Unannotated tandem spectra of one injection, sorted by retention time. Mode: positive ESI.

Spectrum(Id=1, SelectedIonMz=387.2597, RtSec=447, moz=[385.468,385.284,385.227,384.218,384.000,377.143,370.306,369.276,359.293,338.184,318.296,289.069,282.130,273.104,267.040,243.132,243.089,238.014,235.066,217.084,160.996,119.084], rel_int=[42,100,80,59,44,51,100,55,55,62,73,48,49,48,59,48,69,53,52,52,56,52])

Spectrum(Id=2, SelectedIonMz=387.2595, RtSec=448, moz=[385.285,385.234,385.206,384.206,373.187,367.214,359.089,341.188,339.197,330.183,312.323,312.183,299.186,289.892,264.134,253.865,235.057,233.026,220.106,201.156,198.792,175.149,173.129,149.017,145.103,134.062,122.105], rel_int=[100,97,60,53,42,41,38,49,39,43,33,36,34,42,37,40,36,36,47,37,34,46,33,36,37,41,44])

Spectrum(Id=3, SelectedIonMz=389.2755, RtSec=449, moz=[387.312,387.248,374.296,357.244,357.172,321.179,311.150,297.186,293.264,293.148,279.163,273.151,260.164,250.178,249.143,248.870,247.143,247.058,234.094,171.030,160.083,149.021,148.988,144.995,131.086,129.052,91.050,69.959], rel_int=[10,100,10,8,9,7,9,10,7,11,10,12,9,10,9,10,8,7,11,8,9,17,9,9,11,9,8,10])

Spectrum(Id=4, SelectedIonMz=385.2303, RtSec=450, moz=[385.233,383.222,377.158,354.282,344.878,339.173,333.257,317.200,311.202,303.214,281.189,275.121,257.158,253.168,251.107,245.229,237.161,237.106,226.156,220.174,218.188,214.130,188.110,171.058,167.071,136.117,121.067,117.069], rel_int=[100,91,37,50,46,37,38,52,47,42,42,50,52,38,41,47,41,42,42,42,41,43,51,49,59,39,42,52])

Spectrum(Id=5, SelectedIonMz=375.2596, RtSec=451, moz=[373.236,373.169,372.346,361.281,359.245,352.912,351.303,333.249,331.266,303.276,271.115,266.052,239.176,222.983,219.184,199.990,171.116,163.110,156.097,131.079,110.028,109.101], rel_int=[39,56,48,65,43,43,67,100,49,45,65,56,56,65,72,46,56,50,66,62,76,72])

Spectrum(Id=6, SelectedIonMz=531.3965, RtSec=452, moz=[514.297,513.760,488.249,462.980,450.990,423.202,419.867,419.256,418.889,393.189,389.177,386.195,359.184,354.001,347.126,345.161,297.070,263.130,251.082,235.131,223.980,217.155,207.094,196.908,196.052,182.051,170.045,165.039], rel_int=[57,48,41,39,40,49,93,53,45,60,45,48,47,48,56,100,47,63,44,67,43,40,41,38,49,40,44,60])

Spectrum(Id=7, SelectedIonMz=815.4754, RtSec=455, moz=[813.440,781.450,765.072,728.372,667.622,616.304,615.307,612.420,597.315,431.202,429.198,413.233,403.265,401.274,401.150,391.171,376.196,375.136,373.193,351.138,333.183,323.108,307.118,279.082,238.077,211.065,153.052,139.039], rel_int=[100,53,53,59,48,85,64,58,69,59,60,49,67,60,54,58,48,96,56,72,46,61,46,72,65,51,90,55])

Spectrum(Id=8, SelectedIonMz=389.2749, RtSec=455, moz=[387.327,387.248,385.733,360.701,359.244,347.077,343.198,334.224,326.659,326.163,323.233,319.156,312.854,311.139,287.116,262.177,233.117,230.155,219.137,218.070,217.081,216.112,202.021,199.059,181.098,149.021,116.989,95.084], rel_int=[27,100,23,33,23,26,26,29,21,25,21,29,24,31,26,23,21,22,23,25,22,21,26,24,27,27,23,28])

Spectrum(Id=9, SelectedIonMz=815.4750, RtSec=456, moz=[813.437,781.445,763.436,744.290,727.362,695.357,669.360,629.341,615.308,543.278,542.317,487.187,440.343,438.165,404.168,403.279,386.179,375.138,373.215,351.144,325.161,289.113,277.109,266.081,239.087,191.067,169.026,153.051], rel_int=[100,31,39,29,37,31,32,32,54,38,34,46,30,29,29,38,30,55,31,47,29,34,31,29,29,30,28,55])

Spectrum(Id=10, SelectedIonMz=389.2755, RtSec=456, moz=[387.249,387.149,386.234,374.316,336.287,333.886,323.133,319.213,310.220,269.145,265.140,264.133,257.107,250.188,247.083,238.174,236.158,233.114,222.187,221.176,220.167,217.072,184.041,175.070,167.032,164.097,159.130,119.080], rel_int=[100,19,15,21,15,15,14,16,15,14,16,17,19,18,17,16,31,17,16,15,15,19,14,16,19,17,19,20])

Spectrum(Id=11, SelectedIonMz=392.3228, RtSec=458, moz=[390.267,389.264,389.157,375.259,374.300,303.134,298.140,290.211,288.183,272.062,264.190,263.254,263.112,261.182,251.181,250.179,247.168,222.179,221.176,220.167,180.101,179.127,176.117,171.100,164.102,151.100,150.054,105.066], rel_int=[100,47,18,18,47,20,18,17,18,17,25,16,17,17,21,19,16,30,51,26,23,20,16,16,41,17,18,18])

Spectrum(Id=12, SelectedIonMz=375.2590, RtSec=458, moz=[347.259,347.144,337.244,329.243,329.211,328.868,307.115,298.993,295.196,282.070,277.178,250.146,221.111,195.124,183.134,181.099,163.076,162.094,109.063], rel_int=[78,80,85,63,92,72,63,68,68,72,82,82,73,77,100,90,83,70,72])

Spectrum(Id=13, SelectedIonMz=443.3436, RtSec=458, moz=[441.334,441.300,441.250,422.309,409.346,388.294,383.154,365.262,361.151,347.852,337.178,332.672,330.245,313.224,311.125,310.171,276.118,263.206,246.124,238.094,234.066,205.079,203.111,176.140,175.070,157.098,148.117,131.079], rel_int=[88,100,57,51,61,56,52,54,49,48,48,50,60,56,55,67,56,70,72,62,49,62,65,73,51,56,59,51])

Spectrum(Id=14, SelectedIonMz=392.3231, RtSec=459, moz=[390.270,375.315,349.138,347.310,325.171,303.179,293.099,267.163,262.177,257.109,250.178,236.159,236.107,222.182,221.172,212.133,195.105,193.083,192.137,187.813,183.102,181.114,178.120,169.101,163.114,149.019,145.100,133.098], rel_int=[62,15,17,13,15,13,15,14,100,13,28,30,16,19,34,17,15,13,26,13,13,13,13,13,13,13,17,14])

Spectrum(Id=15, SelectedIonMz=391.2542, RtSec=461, moz=[389.263,374.305,352.905,350.210,348.945,348.429,328.165,303.186,276.195,263.176,262.176,261.166,250.177,247.071,233.169,232.043,221.169,207.122,205.040,196.024,192.136,179.053,178.085,173.024,149.025,111.118,98.071,72.918], rel_int=[37,11,7,6,8,6,6,6,7,17,100,6,20,7,10,7,6,6,7,6,7,7,7,6,6,7,6,6])

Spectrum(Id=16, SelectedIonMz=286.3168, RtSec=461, moz=[284.328,284.293,284.261,284.190,268.290,267.271,252.121,240.915,225.971,224.203,223.209,216.059,215.215,215.115,205.191,197.115,192.090,183.113,174.943,163.143,154.079,131.106,131.001,103.079], rel_int=[58,100,30,39,42,32,37,42,35,46,38,47,29,46,36,29,50,29,48,38,48,50,49,41])

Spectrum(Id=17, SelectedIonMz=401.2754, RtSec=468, moz=[399.310,391.781,371.797,323.248,307.129,303.179,295.077,290.143,286.696,285.174,282.127,281.125,275.203,273.104,268.711,267.161,266.203,257.192,248.189,247.062,230.218,223.147,207.060,183.100,179.181,151.149,137.063,122.096], rel_int=[59,38,37,66,38,100,36,36,38,92,45,36,42,37,50,63,48,83,36,43,38,36,36,43,36,40,39,38])

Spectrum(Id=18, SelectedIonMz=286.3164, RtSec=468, moz=[284.331,276.271,271.162,267.163,257.190,248.180,242.156,221.192,215.194,214.075,200.891,195.142,179.069,157.895,144.102,128.982,122.056,90.976], rel_int=[56,27,34,100,25,27,35,30,34,32,34,30,26,23,24,34,23,27])

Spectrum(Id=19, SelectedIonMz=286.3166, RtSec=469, moz=[284.328,275.207,271.235,268.157,267.162,266.900,245.157,229.212,211.206,205.068,180.091,155.107,149.100,137.024,123.123,113.133,97.096], rel_int=[89,73,66,63,100,49,61,48,81,58,58,63,44,57,44,70,59])

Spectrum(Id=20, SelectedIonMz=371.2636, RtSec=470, moz=[369.241,368.390,351.195,337.029,334.262,331.179,305.242,301.211,294.182,289.121,288.928,278.185,277.192,275.091,274.181,259.237,254.087,238.122,228.106,207.134,206.084,173.017,169.120,158.108,155.104,146.097,129.050,122.059], rel_int=[100,27,37,30,26,33,29,25,32,28,33,31,31,31,27,33,26,32,32,32,27,28,30,27,27,28,30,34])

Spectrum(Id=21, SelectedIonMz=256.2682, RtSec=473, moz=[250.921,227.133,216.929,204.906,204.109,195.103,188.988,177.122,172.164,161.130,144.133,139.004,130.080,125.094], rel_int=[98,95,73,90,100,73,86,80,85,95,63,71,63,81])

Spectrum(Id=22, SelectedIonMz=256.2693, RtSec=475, moz=[254.176,243.033,237.220,237.183,233.926,233.017,224.057,219.210,213.924,212.914,203.186,188.018,186.892,144.135,121.966,111.079], rel_int=[64,100,69,59,61,67,63,84,52,48,59,55,48,59,57,65])

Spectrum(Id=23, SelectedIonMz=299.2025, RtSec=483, moz=[297.238,296.692,289.168,275.094,238.219,237.078,220.210,183.137,171.137,168.145,136.119,107.088], rel_int=[42,49,46,59,100,43,42,44,36,37,52,47])

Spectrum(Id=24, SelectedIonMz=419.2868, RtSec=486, moz=[417.766,416.298,413.189,402.269,401.266,394.227,368.902,366.917,362.337,344.919,339.210,337.343,337.208,333.185,319.163,301.045,299.094,269.184,264.969,253.171,252.162,251.161,210.080,198.164,143.079,127.153,127.124,107.086], rel_int=[17,11,13,27,100,15,13,16,13,13,11,14,13,11,13,12,11,11,12,15,21,35,16,19,14,12,11,17])

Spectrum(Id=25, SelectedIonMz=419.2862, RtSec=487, moz=[417.423,417.289,417.257,410.854,402.306,402.259,401.265,399.329,397.018,391.182,380.770,366.443,357.898,350.893,345.921,333.210,288.924,282.903,258.119,252.162,251.161,251.066,237.222,223.244,201.043,177.114,165.034,115.051], rel_int=[22,17,27,18,26,34,100,27,16,17,19,17,22,19,16,17,21,17,19,20,87,17,19,18,18,19,20,21])

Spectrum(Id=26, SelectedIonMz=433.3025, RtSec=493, moz=[431.275,431.187,430.383,416.282,415.282,398.837,397.308,380.723,374.242,366.250,355.088,354.886,352.139,349.221,349.195,348.215,347.217,345.130,342.849,333.909,331.114,261.147,240.072,227.956,226.951,200.119,155.107,115.952], rel_int=[33,23,36,28,95,24,27,26,24,32,28,24,27,23,27,32,100,30,27,24,23,28,32,33,27,27,24,36])

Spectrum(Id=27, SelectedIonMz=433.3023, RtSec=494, moz=[431.274,430.501,417.295,416.281,415.281,413.189,401.269,391.220,365.260,348.225,347.215,344.207,339.107,317.083,303.176,303.145,299.224,297.104,287.188,282.050,279.156,279.000,230.197,229.157,226.949,220.934,177.164,148.115], rel_int=[12,12,19,29,47,14,12,11,18,25,100,15,11,14,13,12,13,12,12,15,12,12,12,13,13,12,13,15])

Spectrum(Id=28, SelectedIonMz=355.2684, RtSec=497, moz=[353.390,353.201,341.057,333.309,331.303,330.944,311.196,306.951,288.922,287.313,287.191,271.170,267.166,242.150,225.116,220.932,218.924,160.901,126.143,97.967], rel_int=[32,44,38,32,32,38,35,35,100,32,29,32,34,44,33,94,35,32,30,37])

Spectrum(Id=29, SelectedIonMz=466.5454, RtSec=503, moz=[464.308,461.118,427.133,418.261,411.225,406.163,402.274,398.904,397.283,365.130,353.275,351.228,332.977,323.168,272.052,243.281,228.274,190.081,184.024,153.053,141.145], rel_int=[70,51,50,81,54,76,49,61,61,54,54,43,73,64,100,66,65,65,59,66,54])

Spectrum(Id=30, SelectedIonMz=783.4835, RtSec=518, moz=[781.448,721.640,607.284,565.274,536.873,456.209,455.217,431.205,424.899,398.881,373.161,362.936,356.244,355.235,334.189,323.144,309.170,307.112,279.124,275.068,266.124,226.954,226.010,202.007,185.139,183.084,172.107,158.958], rel_int=[67,46,56,54,47,53,100,52,78,47,69,53,51,74,47,47,51,51,49,46,60,80,46,53,47,45,47,48])

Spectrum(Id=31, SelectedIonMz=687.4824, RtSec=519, moz=[669.411,662.421,622.268,610.340,604.777,486.869,469.901,423.243,413.279,368.990,366.277,363.247,357.231,356.227,355.941,355.226,351.165,319.132,306.861,305.214,301.322,294.045,288.914,269.110,220.931,157.094,141.129,109.022], rel_int=[11,8,10,9,8,8,9,10,11,8,10,8,11,29,9,100,9,9,10,9,12,13,8,8,9,9,9,8])

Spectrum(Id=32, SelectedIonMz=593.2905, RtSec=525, moz=[591.434,591.252,590.330,578.259,570.894,564.251,550.291,547.232,534.262,533.323,533.253,532.427,518.263,506.224,461.229,460.222,459.227,448.223,446.207,375.253,324.835,313.263,281.122,274.032,273.101,267.193,158.960,137.068], rel_int=[23,30,23,26,22,24,30,32,67,21,100,22,24,30,80,40,24,32,26,23,26,23,26,22,23,24,27,26])

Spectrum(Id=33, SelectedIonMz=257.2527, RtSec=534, moz=[255.237,240.273,215.199,205.125,201.181,196.107,187.166,181.160,177.161,173.151,167.140,163.146,160.139,159.136,149.130,137.138,136.126,135.114,128.061,125.091,123.114,117.090,115.068,111.117,97.100,97.059,95.086,89.062], rel_int=[32,31,58,41,33,45,77,53,49,100,30,57,32,53,30,48,35,93,32,58,31,61,57,39,42,31,32,42])

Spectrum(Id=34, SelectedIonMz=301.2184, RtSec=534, moz=[299.283,283.255,282.308,276.255,276.228,275.256,258.252,257.246,242.165,240.238,237.229,235.133,184.165,169.200,149.129], rel_int=[24,17,20,41,20,38,100,31,23,31,24,40,21,21,26])

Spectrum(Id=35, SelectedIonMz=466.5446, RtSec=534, moz=[464.291,463.301,450.281,441.819,439.275,423.841,401.161,389.221,381.232,370.241,357.207,354.238,323.194,313.198,296.206,277.201,270.312,230.104,131.081], rel_int=[67,79,79,69,64,83,74,81,78,81,100,76,71,83,81,81,65,78,76])

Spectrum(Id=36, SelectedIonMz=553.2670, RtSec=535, moz=[551.430,434.373,433.860,422.856,422.360,413.979,413.843,413.339,404.342,380.172,371.107,365.169,357.075,355.069,350.229,332.220,331.214,313.203,303.228,301.211,296.192,295.200,294.234,286.109,257.248,208.060,189.125,123.114], rel_int=[15,10,10,20,20,10,10,28,17,9,17,9,9,12,10,10,53,15,10,100,11,16,10,11,15,11,10,10])

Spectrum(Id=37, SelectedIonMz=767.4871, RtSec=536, moz=[765.464,764.480,763.444,735.478,639.355,624.399,555.323,545.304,530.312,527.299,523.237,485.386,472.164,464.382,415.176,376.765,334.141,315.155,302.089,295.118,287.127,285.164,279.080,246.084,221.023,207.091,153.053,137.096], rel_int=[100,38,27,27,27,29,37,28,37,30,27,30,26,26,70,31,27,26,42,28,35,27,53,27,36,27,32,31])

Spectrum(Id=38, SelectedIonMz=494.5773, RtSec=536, moz=[492.175,457.310,455.312,452.331,450.310,429.044,380.661,357.143,309.131,302.210,301.215,295.192,291.097,284.292,283.047,275.032,270.316,268.307,242.278,239.226,227.058,198.035,197.045,187.072,183.065,178.003,155.087,142.979], rel_int=[65,74,69,74,100,75,78,69,69,85,68,62,68,66,74,60,75,74,95,71,55,58,97,68,55,83,94,78])

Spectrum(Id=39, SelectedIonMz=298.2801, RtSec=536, moz=[276.259,275.257,274.151,271.892,259.256,258.250,257.247,240.247,239.237,238.223,237.219,221.227,220.212,207.123,205.176,202.188,187.099,181.155,173.154,163.145,153.127,151.141,129.088,121.100,109.116,103.077,101.061,95.083], rel_int=[3,12,1,1,2,16,100,4,23,1,1,2,2,1,1,1,1,1,3,1,2,1,1,1,2,2,2,3])

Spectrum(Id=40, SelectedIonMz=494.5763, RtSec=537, moz=[492.557,491.325,483.472,479.397,475.297,472.212,461.171,460.312,454.239,394.295,383.143,319.231,313.197,307.077,302.200,301.211,295.115,295.070,287.954,270.326,242.285,239.010,231.144,220.940,183.033,179.069,163.120,119.089], rel_int=[78,100,81,65,71,75,94,82,65,78,60,71,88,62,65,72,71,62,60,94,66,76,90,65,81,66,75,84])

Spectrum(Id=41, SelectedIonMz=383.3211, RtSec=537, moz=[381.271,380.433,363.293,360.249,355.329,355.077,354.229,331.217,317.201,314.311,313.206,303.208,302.210,297.238,296.194,295.194,294.274,268.148,259.237,236.167,227.176,221.118,177.159,149.127,139.084,121.069,100.072,91.051], rel_int=[28,25,30,79,30,28,36,63,25,32,100,31,28,26,27,90,25,28,25,32,25,25,27,32,25,32,27,29])

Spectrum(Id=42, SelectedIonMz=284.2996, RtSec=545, moz=[282.275,265.253,262.949,251.720,248.243,247.239,238.190,229.196,217.117,215.198,214.008,205.188,200.201,189.164,181.156,180.134,167.151,163.146,153.125,151.985,149.132,142.122,135.116,113.096,111.117,107.082,97.100,95.100], rel_int=[33,52,36,42,33,37,44,36,49,29,34,29,33,36,36,53,35,43,40,34,67,38,33,36,31,49,100,35])

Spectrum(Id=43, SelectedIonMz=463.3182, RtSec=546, moz=[461.283,454.065,429.107,420.272,403.706,386.165,357.309,349.244,335.300,327.229,248.127,242.287,226.957,168.058], rel_int=[86,52,58,72,68,54,62,52,52,54,84,100,61,51])

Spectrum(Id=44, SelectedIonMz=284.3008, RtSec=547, moz=[271.213,268.303,266.303,265.257,247.265,247.241,231.852,222.907,220.004,191.175,187.173,183.176,181.155,167.839,167.141,155.141,153.126,149.136,143.108,141.136,140.112,135.115,130.121,125.094,107.083,105.067,102.087,97.065], rel_int=[53,48,55,76,58,81,42,48,66,81,71,51,40,51,54,47,100,54,60,48,51,56,43,47,51,42,48,50])

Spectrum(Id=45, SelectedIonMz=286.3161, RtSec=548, moz=[284.293,268.294,266.247,258.926,252.867,186.180,167.145,158.960,127.148,122.100,95.082], rel_int=[100,8,8,7,5,7,9,6,6,7,6])

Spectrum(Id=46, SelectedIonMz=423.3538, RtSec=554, moz=[417.115,403.325,399.031,382.227,372.239,359.135,336.216,331.220,330.180,315.229,313.200,310.823,301.211,297.748,295.196,288.920,266.975,251.123,242.986,236.056,229.962,226.950,223.093,222.971,220.936,198.004,149.137], rel_int=[51,47,63,44,59,43,67,56,65,75,100,49,48,42,51,75,68,59,44,43,68,47,49,73,38,59,43])

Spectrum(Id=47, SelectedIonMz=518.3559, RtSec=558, moz=[516.370,515.370,481.285,451.155,451.020,333.290,323.180,316.244,311.923,303.290,295.158,294.940,290.106,277.075,276.078,275.990,270.319,226.953,221.064,212.946,208.051,162.054,129.043], rel_int=[41,62,49,51,53,54,49,39,56,48,43,40,62,41,48,41,56,51,100,49,62,44,50])

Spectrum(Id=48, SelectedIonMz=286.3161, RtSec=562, moz=[284.297,273.219,269.309,268.304,226.951,220.935,205.950,203.992,187.078,156.894,149.129,102.925], rel_int=[100,51,53,70,46,94,43,56,56,63,51,43])

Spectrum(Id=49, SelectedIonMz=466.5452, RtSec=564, moz=[464.743,460.176,451.296,436.490,405.235,400.652,389.822,385.230,348.073,320.948,313.276,313.204,242.287,234.890,227.957,226.978,219.087,217.082,214.252,199.984,197.023,179.184,141.089,133.097,106.032], rel_int=[43,44,54,54,67,49,45,100,55,50,45,51,56,45,48,57,70,49,65,49,64,46,42,50,57])

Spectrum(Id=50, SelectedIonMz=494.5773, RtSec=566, moz=[492.586,492.542,491.129,465.772,459.330,457.118,449.335,436.330,429.341,424.895,383.224,380.855,360.940,356.909,355.118,330.795,314.275,290.910,288.919,270.312,256.042,243.284,242.283,239.195,229.114,226.948,195.091,181.091], rel_int=[61,69,52,55,51,68,43,44,69,49,49,53,68,56,45,43,52,49,59,48,57,54,66,56,45,100,48,59])

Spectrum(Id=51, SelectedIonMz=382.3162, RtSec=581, moz=[367.359,358.883,338.873,334.240,333.243,289.913,272.204,270.283,269.146,262.274,259.242,253.146,251.193,245.226,243.226,225.164,213.155,207.211,187.148,176.033,175.112,161.133,159.120,145.101], rel_int=[100,54,89,59,71,68,71,94,74,92,52,54,66,66,80,55,60,72,62,54,62,59,74,71])

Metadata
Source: Cyanobacteria
Mass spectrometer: maXis
Preparation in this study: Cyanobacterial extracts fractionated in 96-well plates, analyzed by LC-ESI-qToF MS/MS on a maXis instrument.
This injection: method: LC-ESI-qToF MS/MS, maXis
Dataset: Cyanobacteria
Accession: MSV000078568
